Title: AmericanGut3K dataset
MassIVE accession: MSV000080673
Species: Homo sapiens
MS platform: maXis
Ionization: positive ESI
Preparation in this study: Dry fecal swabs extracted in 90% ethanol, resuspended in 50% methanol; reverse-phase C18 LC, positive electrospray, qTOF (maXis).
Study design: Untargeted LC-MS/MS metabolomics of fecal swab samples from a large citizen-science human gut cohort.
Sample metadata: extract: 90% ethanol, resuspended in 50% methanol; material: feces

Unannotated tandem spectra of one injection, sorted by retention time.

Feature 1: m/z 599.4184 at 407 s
227.200 100
228.204 15
255.233 6
299.256 4
599.418 17

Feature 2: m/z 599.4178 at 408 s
227.201 100
228.204 15
255.232 6
599.420 24

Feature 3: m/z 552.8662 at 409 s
89.059 6
133.085 6
177.111 3
221.139 4
227.201 100
228.202 11
255.232 53
256.234 10
509.365 4
544.350 3
552.866 7

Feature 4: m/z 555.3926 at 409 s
227.201 100
228.204 15
255.233 20
256.235 4
553.301 4
555.392 15

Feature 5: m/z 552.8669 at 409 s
89.059 5
227.201 100
228.204 14
255.232 27
256.236 5
552.867 3

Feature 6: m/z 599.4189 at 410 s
133.085 5
227.201 100
228.204 18
255.232 5
599.418 19

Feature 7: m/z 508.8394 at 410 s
89.058 7
133.085 9
177.111 4
211.206 4
227.200 24
255.232 100
256.235 19
500.328 7
500.826 3
507.294 4
508.838 4

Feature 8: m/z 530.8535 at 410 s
89.058 7
133.084 8
177.110 4
221.137 3
255.231 100
256.235 18
522.343 4
522.845 3
529.297 22
530.852 6

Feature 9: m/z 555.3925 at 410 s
89.059 3
227.201 100
228.203 14
255.232 15
509.370 5
555.394 13

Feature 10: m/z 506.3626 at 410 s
89.059 9
133.085 11
177.112 6
211.205 5
227.201 20
255.232 100
256.235 13

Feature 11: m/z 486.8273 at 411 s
89.058 8
133.085 10
177.110 5
211.205 6
255.232 100
256.234 16
485.270 5
485.303 3

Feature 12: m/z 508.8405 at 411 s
89.059 11
133.086 10
177.113 4
211.205 4
227.201 93
228.204 12
255.232 100
256.235 20
257.240 3
465.341 4
500.324 3

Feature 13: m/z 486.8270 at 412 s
89.058 7
133.086 9
177.109 4
188.103 5
210.115 4
211.205 6
255.232 100
256.234 16
478.310 4
485.274 7

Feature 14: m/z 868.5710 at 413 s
255.232 8
256.236 7
257.238 3
639.355 2
864.617 8
865.620 3
868.571 100

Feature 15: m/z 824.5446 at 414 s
255.233 7
256.235 7
257.239 2
595.331 2
820.592 5
821.596 2
824.545 100

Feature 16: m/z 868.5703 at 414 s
133.087 1
255.233 9
256.235 6
257.239 3
639.357 3
864.619 8
865.625 4
868.571 100

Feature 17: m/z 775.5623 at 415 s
89.059 6
133.085 6
255.232 100
256.235 15
757.530 6
775.562 23

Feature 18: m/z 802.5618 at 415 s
89.059 6
133.085 7
177.112 4
255.232 100
256.235 17
802.559 8

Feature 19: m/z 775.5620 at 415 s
89.059 5
133.085 7
255.232 100
256.235 17
757.531 9
758.537 4
775.562 35

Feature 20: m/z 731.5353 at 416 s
89.059 5
133.085 5
255.232 100
256.236 17
713.505 7
731.536 20

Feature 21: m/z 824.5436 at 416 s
255.231 7
256.235 6
257.239 2
595.332 2
820.593 6
821.593 3
824.543 100

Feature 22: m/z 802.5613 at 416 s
89.059 5
133.085 8
177.112 5
255.232 100
256.236 17
387.312 3
802.561 9

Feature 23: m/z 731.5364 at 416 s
89.059 5
133.085 6
255.232 100
256.235 16
713.505 11
714.510 4
731.536 31

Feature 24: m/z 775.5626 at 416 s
89.059 5
133.085 7
255.232 100
256.236 17
757.531 6
775.563 23

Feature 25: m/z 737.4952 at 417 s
735.488 100
737.495 10

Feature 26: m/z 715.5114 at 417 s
89.059 5
133.085 6
177.113 4
255.232 100
256.236 17
713.506 14

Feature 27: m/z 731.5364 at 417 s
89.059 5
133.086 5
255.232 100
256.235 17
713.506 8
731.536 20

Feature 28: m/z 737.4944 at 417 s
735.488 100
737.494 10

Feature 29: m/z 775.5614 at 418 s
89.059 5
133.085 5
255.232 100
256.235 16
757.532 5
775.563 18

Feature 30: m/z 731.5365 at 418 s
89.059 6
133.086 6
255.232 100
256.236 17
713.506 8
731.536 22

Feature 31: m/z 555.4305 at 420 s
255.232 100
256.236 18
537.401 15
538.404 5
555.431 7

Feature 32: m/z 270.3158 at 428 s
184.072 8
205.165 8
212.217 14
229.222 9
232.053 5
247.223 8
270.316 100

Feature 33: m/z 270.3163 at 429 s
97.101 8
165.161 6
208.126 5
211.206 6
218.156 6
230.212 11
270.317 100

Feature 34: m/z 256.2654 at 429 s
83.091 2
85.099 1
88.075 3
89.064 3
100.120 2
101.057 2
102.086 2
116.104 3
121.105 2
123.120 2
125.095 2
129.089 2
149.135 1
153.887 4
175.114 3
223.176 1
237.219 2
240.276 1
245.061 1
253.783 1
254.288 2
256.263 100

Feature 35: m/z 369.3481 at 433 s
88.073 10
109.099 11
121.102 9
147.122 27
151.150 10
152.146 8
162.136 15
179.147 11
186.144 9
203.180 25
205.194 14
222.237 9
225.081 17
229.192 14
244.220 10
257.228 9
271.241 10
309.286 14
329.199 9
367.179 10
367.240 14
369.353 100

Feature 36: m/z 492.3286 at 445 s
89.058 11
133.086 8
171.137 8
177.114 6
239.236 4
255.231 3
283.263 100
284.268 16

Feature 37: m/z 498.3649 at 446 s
89.058 7
133.086 7
177.112 5
210.115 3
239.238 7
283.263 100
284.268 16
373.220 3
492.333 4

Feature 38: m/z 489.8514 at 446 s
87.043 4
89.059 11
133.085 6
171.139 6
177.112 6
239.236 5
283.263 100
284.267 19

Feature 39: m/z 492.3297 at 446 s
89.059 10
133.084 8
171.140 4
177.112 7
239.234 6
283.264 100
284.266 23
285.270 3

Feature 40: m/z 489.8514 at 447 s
89.058 10
133.086 9
171.136 4
177.112 4
239.238 6
255.232 3
265.166 4
283.263 100
284.268 19
488.296 7

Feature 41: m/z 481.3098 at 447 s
89.059 16
133.085 22
177.112 13
239.237 7
283.263 100
284.266 20
481.308 98

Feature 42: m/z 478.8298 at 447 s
89.059 13
133.085 11
177.112 8
221.138 4
239.237 6
283.264 100
284.267 18

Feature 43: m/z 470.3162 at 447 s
89.060 8
95.085 4
133.085 6
177.109 5
188.102 5
239.238 7
283.264 100
284.266 21
470.315 7

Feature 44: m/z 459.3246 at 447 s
87.042 4
89.059 20
133.085 24
155.099 4
177.112 19
221.138 6
239.234 5
283.263 100
284.267 17
457.348 3

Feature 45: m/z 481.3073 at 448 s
89.059 12
133.085 16
177.113 7
221.137 4
239.236 6
283.263 91
284.267 16
481.308 100

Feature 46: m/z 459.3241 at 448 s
87.043 3
89.058 21
133.085 18
155.100 4
177.112 13
239.237 7
283.264 100
284.266 20

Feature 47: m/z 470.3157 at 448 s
85.100 6
89.058 10
95.084 5
133.084 3
188.070 7
239.239 7
283.264 100
284.265 17
470.315 5

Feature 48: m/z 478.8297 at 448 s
89.059 11
133.086 10
177.112 5
239.237 12
283.264 100
284.268 20

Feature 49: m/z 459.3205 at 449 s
89.059 20
102.065 3
133.086 20
155.100 5
177.113 15
221.138 4
265.161 3
283.264 100
284.265 13
456.790 5
457.350 5

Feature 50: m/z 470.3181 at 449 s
79.053 3
89.059 15
113.133 4
129.172 3
133.086 19
144.077 3
159.092 4
166.095 4
177.113 6
188.068 15
189.072 4
205.097 11
239.237 7
283.264 100
284.264 24
285.269 4

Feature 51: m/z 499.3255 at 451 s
121.099 8
133.084 8
143.111 6
168.103 6
175.093 7
177.111 9
193.199 5
199.169 7
221.139 5
256.233 9
257.238 5
261.260 6
265.720 6
283.265 42
284.269 10
307.223 5
311.744 5
346.220 6
377.951 5
380.814 7
497.349 10
499.324 100

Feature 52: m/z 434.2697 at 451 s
80.053 9
82.072 7
89.057 7
98.983 93
114.135 7
133.089 16
174.075 14
175.077 9
177.119 9
196.979 10
207.052 10
251.088 14
255.232 100
256.234 12
283.173 9
283.263 74
284.272 13
291.783 7
295.253 9
301.260 10
355.298 12
434.273 67

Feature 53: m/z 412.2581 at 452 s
89.061 7
125.075 4
133.082 18
139.054 18
151.100 3
161.064 5
174.072 4
177.114 4
196.084 4
197.093 4
227.099 5
239.247 3
259.081 3
261.221 3
262.124 4
276.255 4
277.093 6
283.262 40
390.740 5
395.842 4
396.249 5
412.260 100

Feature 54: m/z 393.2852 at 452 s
81.068 5
85.098 10
89.058 44
90.063 6
95.084 10
99.115 12
131.068 6
133.086 34
151.146 6
177.108 8
181.037 5
218.097 7
227.100 5
229.055 5
239.236 11
283.263 100
284.267 20
285.256 5
300.944 9
372.030 5
390.747 27
391.247 32

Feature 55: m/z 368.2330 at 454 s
81.069 9
116.055 6
125.960 6
141.049 6
152.052 5
161.123 6
174.049 5
174.073 6
189.050 8
196.083 5
199.164 6
207.053 8
233.067 8
249.114 5
251.079 6
283.265 16
302.188 4
320.957 5
322.277 4
324.195 4
355.068 5
368.235 100

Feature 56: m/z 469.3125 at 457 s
81.074 3
88.046 2
89.062 1
98.982 2
133.090 2
137.136 3
175.102 2
187.058 2
213.133 2
231.073 1
251.088 2
271.174 1
283.185 3
283.262 12
288.338 2
294.308 1
298.252 1
315.339 2
411.307 1
444.321 1
445.050 3
469.311 100

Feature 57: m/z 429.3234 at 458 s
80.053 5
85.102 4
89.056 10
95.085 5
108.075 5
109.096 7
171.012 4
177.115 4
245.079 5
247.168 6
265.247 5
266.264 7
283.264 100
284.264 20
285.274 6
308.250 4
309.285 13
310.280 8
311.292 13
344.795 6
427.295 10
429.324 81

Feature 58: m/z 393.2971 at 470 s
137.132 10
149.022 9
209.016 3
215.115 5
220.021 6
277.145 7
299.113 6
353.295 5
375.354 4
389.898 3
391.295 8
391.353 8
393.297 100

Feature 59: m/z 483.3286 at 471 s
481.350 100
483.329 29

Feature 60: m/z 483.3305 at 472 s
481.350 100
483.332 24

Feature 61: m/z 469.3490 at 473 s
84.084 6
95.085 5
121.100 6
138.052 4
151.148 5
164.147 5
166.088 5
207.107 5
231.206 5
233.226 5
255.230 9
283.146 4
289.285 9
321.242 6
346.287 5
352.207 5
369.344 5
431.364 5
466.323 9
467.291 11
467.368 5
469.355 100

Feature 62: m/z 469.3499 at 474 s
77.034 6
95.084 8
117.089 6
126.022 7
133.085 7
152.994 6
158.129 7
211.039 6
220.221 7
239.241 6
240.204 6
281.221 6
283.262 6
338.380 8
370.187 6
395.333 6
466.297 10
466.346 7
467.221 8
467.274 12
467.333 9
469.353 100

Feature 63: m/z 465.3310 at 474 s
89.057 21
95.086 21
126.022 25
179.188 19
205.198 20
227.196 32
228.933 17
237.219 17
255.230 16
264.240 27
266.094 22
283.257 22
297.274 100
301.123 27
339.198 28
403.316 21
405.302 19
447.274 20
447.368 19
448.116 17
463.218 18
463.325 30
